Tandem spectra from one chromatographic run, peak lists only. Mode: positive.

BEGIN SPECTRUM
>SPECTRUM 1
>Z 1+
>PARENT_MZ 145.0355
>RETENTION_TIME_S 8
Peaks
- 71.0496: 5
- 84.9599: 100
- 99.0442: 13
- 100.1122: 12
- 102.9704: 24
- 120.9810: 12
- 121.9664: 4
- 122.0195: 59
- 127.0393: 4
END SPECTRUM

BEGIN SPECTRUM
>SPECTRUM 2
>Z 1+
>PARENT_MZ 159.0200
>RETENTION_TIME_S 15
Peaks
- 58.9539: 11
- 64.0162: 9
- 90.9767: 6
- 99.9798: 9
- 113.0712: 15
- 117.9906: 100
- 118.9917: 10
- 136.0013: 84
- 137.0022: 6
- 159.0179: 5
END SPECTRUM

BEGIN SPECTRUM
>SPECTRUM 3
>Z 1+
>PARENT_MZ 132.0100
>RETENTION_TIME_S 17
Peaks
- 58.9539: 56
- 99.9800: 10
- 100.0244: 21
- 105.0035: 6
- 108.9903: 10
- 117.9906: 100
- 118.0350: 6
- 118.9915: 8
- 127.0009: 9
END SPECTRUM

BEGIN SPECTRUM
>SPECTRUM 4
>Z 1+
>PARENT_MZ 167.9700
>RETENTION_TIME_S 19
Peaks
- 64.0162: 11
- 82.0141: 4
- 84.9599: 46
- 100.0245: 17
- 102.9704: 10
- 105.0036: 7
- 110.0087: 9
- 118.0351: 8
- 120.9811: 5
- 128.0194: 100
- 146.0301: 24
END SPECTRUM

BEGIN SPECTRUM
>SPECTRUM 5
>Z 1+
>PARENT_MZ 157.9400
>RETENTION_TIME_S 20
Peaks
- 58.0657: 17
- 58.9539: 9
- 64.0163: 25
- 84.9599: 36
- 99.9800: 10
- 102.9704: 10
- 113.0711: 4
- 117.9906: 100
- 123.1170: 5
- 136.0013: 83
- 140.0029: 7
- 141.0068: 5
- 149.0084: 11
END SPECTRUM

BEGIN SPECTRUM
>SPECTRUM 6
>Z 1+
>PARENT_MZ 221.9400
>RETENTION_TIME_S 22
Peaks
- 100.0245: 8
- 128.0195: 7
- 164.9208: 100
- 179.9815: 14
- 197.9920: 12
- 198.9263: 9
- 216.9370: 6
- 221.9425: 4
END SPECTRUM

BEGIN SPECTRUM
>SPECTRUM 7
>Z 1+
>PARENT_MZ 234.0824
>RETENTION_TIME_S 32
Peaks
- 80.9482: 30
- 84.9599: 5
- 113.9639: 100
- 131.9745: 49
- 133.0175: 5
- 189.0072: 9
- 198.9955: 11
- 205.0387: 13
- 210.9517: 22
- 211.9321: 17
- 223.0497: 5
- 234.0829: 14
END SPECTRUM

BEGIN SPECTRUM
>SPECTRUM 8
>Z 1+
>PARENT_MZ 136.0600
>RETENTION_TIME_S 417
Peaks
- 50.0807: 4
- 95.0601: 7
- 119.1037: 5
- 136.0621: 100
END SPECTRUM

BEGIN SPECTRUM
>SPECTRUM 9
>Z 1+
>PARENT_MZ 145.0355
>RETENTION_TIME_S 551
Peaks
- 71.0495: 4
- 84.9599: 100
- 97.0078: 5
- 99.0442: 15
- 100.1122: 6
- 102.9704: 26
- 120.9810: 12
- 121.9664: 9
- 122.0194: 61
- 127.0392: 4
END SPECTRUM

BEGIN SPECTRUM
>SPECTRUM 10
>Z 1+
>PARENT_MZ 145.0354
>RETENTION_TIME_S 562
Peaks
- 84.9599: 100
- 97.0078: 5
- 99.0442: 12
- 100.1122: 6
- 102.9704: 23
- 120.9810: 12
- 121.9663: 8
- 122.0194: 64
END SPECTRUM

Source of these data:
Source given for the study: environmental samples
Acquired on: Q Exactive
Preparation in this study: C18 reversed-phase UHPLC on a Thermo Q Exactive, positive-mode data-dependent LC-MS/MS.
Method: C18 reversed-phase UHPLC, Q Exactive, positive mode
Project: EMP 500 Metabolomics
Keywords: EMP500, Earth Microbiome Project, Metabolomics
